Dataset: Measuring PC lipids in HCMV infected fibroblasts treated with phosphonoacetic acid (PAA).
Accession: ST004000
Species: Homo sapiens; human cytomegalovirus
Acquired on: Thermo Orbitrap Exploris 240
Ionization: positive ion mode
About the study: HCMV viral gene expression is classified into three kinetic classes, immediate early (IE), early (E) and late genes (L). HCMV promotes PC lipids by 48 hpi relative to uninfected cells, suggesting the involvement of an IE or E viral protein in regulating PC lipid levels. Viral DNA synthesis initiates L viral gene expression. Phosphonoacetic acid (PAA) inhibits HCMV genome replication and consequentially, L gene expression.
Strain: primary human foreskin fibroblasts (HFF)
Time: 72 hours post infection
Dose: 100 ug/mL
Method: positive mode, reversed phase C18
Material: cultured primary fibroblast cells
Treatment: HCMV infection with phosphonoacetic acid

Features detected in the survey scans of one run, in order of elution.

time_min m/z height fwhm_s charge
12.10 201.2042 1.6e5 13 -
12.10 798.7119 1.4e5 6 -
12.10 948.8876 1.4e5 7 -
12.10 903.8109 1.1e5 6 -
12.10 883.7155 9.5e4 4 -
12.10 872.6494 8.0e4 11 -
12.11 942.8481 4.9e5 10 1
12.11 956.8636 3.2e5 10 -
12.11 812.7272 1.4e5 4 -
12.11 482.4048 1.2e5 41 -
12.11 226.1994 8.0e4 14 -
12.13 829.7252 5.5e5 6 1
12.13 210.2046 2.2e5 33 -
12.13 845.6993 1.9e5 6 1
12.13 549.2406 1.5e5 28 -
12.13 577.4211 1.3e5 14 -
12.13 912.8017 1.3e5 13 -
12.13 660.6138 9.9e4 12 -
12.13 921.7306 9.3e4 8 -
12.16 520.4363 8.4e4 7 -
12.16 782.5668 6.5e4 8 -
12.18 704.6338 1.4e5 6 -
12.19 748.6965 8.1e5 10 1
12.19 697.5892 7.0e5 11 1
12.19 888.8014 6.4e5 11 1
12.19 762.7117 6.1e5 11 1
12.19 949.8613 1.9e5 4 -
12.19 713.5633 1.9e5 9 -
12.19 1087.8672 1.5e5 10 -
12.21 871.7150 7.8e5 7 1
12.21 680.6340 5.8e5 6 1
12.23 698.6809 9.1e5 4 1
12.23 798.5880 8.0e5 13 -
12.23 663.5474 5.5e5 5 1
12.23 713.7001 5.1e5 4 -
12.23 625.6436 2.5e5 14 -
12.23 745.6604 2.2e5 5 -
12.23 446.8877 1.9e5 10 -
12.23 562.4461 1.0e5 15 -
12.24 723.6049 8.8e5 6 1
12.24 760.6964 8.7e5 5 1
12.24 788.7281 4.6e5 4 1
12.24 1037.8507 4.5e5 5 1
12.24 257.1876 4.4e5 18 -
12.24 774.7118 4.0e5 6 -
12.24 775.7155 3.6e5 4 -
12.24 415.2723 3.1e5 103 -
12.26 802.7438 8.4e5 5 1
12.26 1277.1958 5.2e5 4 -
12.26 436.3250 3.4e5 12 -
12.26 667.6904 3.3e5 20 -
12.26 739.5786 2.5e5 5 -
12.26 394.2935 2.4e5 12 -
12.26 932.7762 2.3e5 12 -
12.26 778.5895 1.6e5 9 -
12.27 1721.4667 5.8e5 4 1
12.29 897.7302 8.8e5 7 1
12.29 1533.3587 6.6e5 5 -
12.29 984.8946 6.3e5 8 1
12.29 280.1623 4.7e5 58 -
12.29 809.5637 4.1e5 6 -
12.29 313.2891 4.0e5 4 -
12.29 905.7568 3.3e5 16 -
12.29 367.3764 2.6e5 14 -
12.29 228.2322 1.8e5 28 -
12.31 243.2107 9.2e5 6 -
12.31 651.6074 9.0e5 5 1
12.31 225.1961 7.2e5 774 -
12.31 257.2264 6.0e5 6 -
12.31 950.8180 5.3e5 8 1
12.31 799.5914 5.2e5 11 -
12.31 259.2418 4.1e5 5 -
12.31 261.1485 3.7e5 41 -
12.31 970.8784 3.4e5 24 -
12.31 215.1794 3.1e5 7 -
12.31 665.4601 2.8e5 12 -
12.31 203.1794 2.8e5 6 -
12.31 506.4202 2.2e5 12 -
12.31 538.5386 2.2e5 14 -
12.31 983.8829 2.2e5 12 -
12.31 229.1950 2.1e5 6 -
12.31 282.2215 2.0e5 12 -
12.32 682.6487 5.8e5 5 -
12.32 287.2733 5.1e5 5 -
12.32 273.2575 4.1e5 7 -
12.32 931.7729 3.3e5 8 -
12.32 256.0461 3.0e5 28 -
12.32 758.5680 2.5e5 7 -
12.34 706.6493 6.4e5 5 -
12.34 838.7854 6.2e5 7 1
12.34 914.8166 2.9e5 11 -
12.34 560.4304 1.8e5 12 -
12.35 1307.2349 5.0e5 4 1
12.37 1010.9106 5.9e5 12 1
12.37 923.7457 4.2e5 8 1
12.37 968.8634 4.1e5 13 1
12.37 652.6712 4.0e5 103 -
12.37 996.8943 3.8e5 7 1
12.37 1345.2495 2.5e5 3 1
12.39 828.7588 3.2e5 5 -
12.39 982.8798 2.9e5 6 -
12.39 661.5895 2.6e5 7 -
12.39 915.8196 2.0e5 6 -
12.39 515.8912 1.7e5 4 -
12.39 1350.2074 1.6e5 7 -
12.39 698.6815 1.4e5 7 -
12.39 431.2377 1.1e5 45 -
12.39 695.7213 8.3e4 10 -
12.40 786.7125 3.5e5 6 -
12.40 787.7156 3.0e5 4 -
12.40 907.8519 2.6e5 8 -
12.40 749.6202 2.6e5 4 1
12.40 800.7272 2.2e5 5 -
12.40 814.7427 2.1e5 4 1
12.40 338.2841 1.2e5 24 -
12.40 590.4777 1.1e5 14 -
12.40 668.6937 7.5e4 8 -
12.42 801.7319 2.1e5 4 -
12.42 383.3673 2.0e5 11 -
12.42 994.8798 2.0e5 7 -
12.42 869.7563 1.7e5 6 -
12.42 202.1802 1.6e5 27 -
12.42 950.9020 1.4e5 9 -
12.42 1333.2508 1.2e5 5 -
12.43 715.5788 3.6e5 7 1
12.43 721.6604 3.1e5 6 1
12.43 1371.2649 2.6e5 4 -
12.43 1089.8827 2.4e5 5 1
12.43 1036.9267 1.9e5 9 -
12.43 1022.9110 1.5e5 5 -
12.43 1008.8954 1.3e5 10 -
12.43 1084.9257 1.1e5 6 -
12.43 1377.2233 1.1e5 4 -
12.43 705.4209 9.2e4 13 -
12.45 952.8318 4.8e5 11 1
12.45 564.4256 1.0e5 16 -
12.45 838.8374 9.0e4 7 -
12.45 213.2043 7.7e4 6 -
12.47 639.6589 3.0e5 17 -
12.47 940.8327 1.6e5 12 -
12.47 596.6086 9.6e4 19 -
12.47 835.7942 8.1e4 6 -
12.48 362.9263 1.5e5 13 -
12.48 439.4618 1.4e5 15 -
12.48 978.8482 1.2e5 14 -
12.48 907.2598 1.1e5 13 1
12.48 976.9173 9.6e4 6 -
12.48 221.1172 8.7e4 9 -
12.50 1794.4850 2.6e5 4 1
12.50 279.0933 2.2e5 8 -
12.50 871.6479 1.8e5 20 -
12.50 1822.4948 1.6e5 4 1
12.50 283.2630 1.1e5 15 -
12.50 761.5887 1.0e5 6 -
12.50 545.4392 9.2e4 5 -
12.50 422.3262 8.3e4 12 -
12.50 918.8839 7.9e4 7 -
12.51 770.6808 5.6e5 6 1
12.51 812.7286 2.2e5 5 1
12.51 834.7906 1.6e5 7 -
12.51 895.7727 1.5e5 7 -
12.51 712.6958 1.4e5 7 -
12.51 854.7745 1.2e5 5 -
12.51 371.3672 1.0e5 7 -
12.51 906.2596 1.0e5 15 -
12.51 530.4203 8.4e4 9 -
12.51 419.3157 7.0e4 9 -
12.53 999.9135 2.1e5 22 -
12.53 703.5785 1.2e5 9 -
12.53 840.7581 9.0e4 4 -
12.53 300.0721 7.1e4 15 -
12.53 394.3467 6.9e4 13 -
12.55 682.6495 5.9e5 8 1
12.55 1012.9264 4.8e5 17 1
12.55 857.7568 4.8e5 6 1
12.55 687.6048 4.3e5 10 1
12.55 766.7433 4.0e5 6 1
12.55 820.5207 1.8e5 21 -
12.56 294.9388 2.3e5 59 -
12.56 873.7305 2.3e5 6 1
12.56 277.1797 1.1e5 55 -
12.56 438.3786 8.3e4 12 -
12.56 732.5534 8.0e4 12 -
12.56 217.1071 7.9e4 18 -
12.58 790.7431 5.2e5 5 1
12.58 916.8323 3.7e5 9 1
12.58 998.9098 2.6e5 21 -
12.58 741.5938 1.6e5 4 -
12.58 258.2700 7.7e4 11 -
12.59 804.7591 7.9e5 6 1
12.59 776.7277 5.4e5 5 1
12.59 725.6206 5.1e5 6 1
12.59 248.0254 1.3e5 29 -
12.59 835.2390 7.8e4 13 -
12.59 610.6249 7.8e4 8 -
12.63 899.7466 4.4e5 6 1
12.63 976.8893 1.8e5 4 1
12.63 1274.0491 1.6e5 5 1
12.63 1001.9293 1.4e5 7 -
12.63 533.4393 1.1e5 19 -
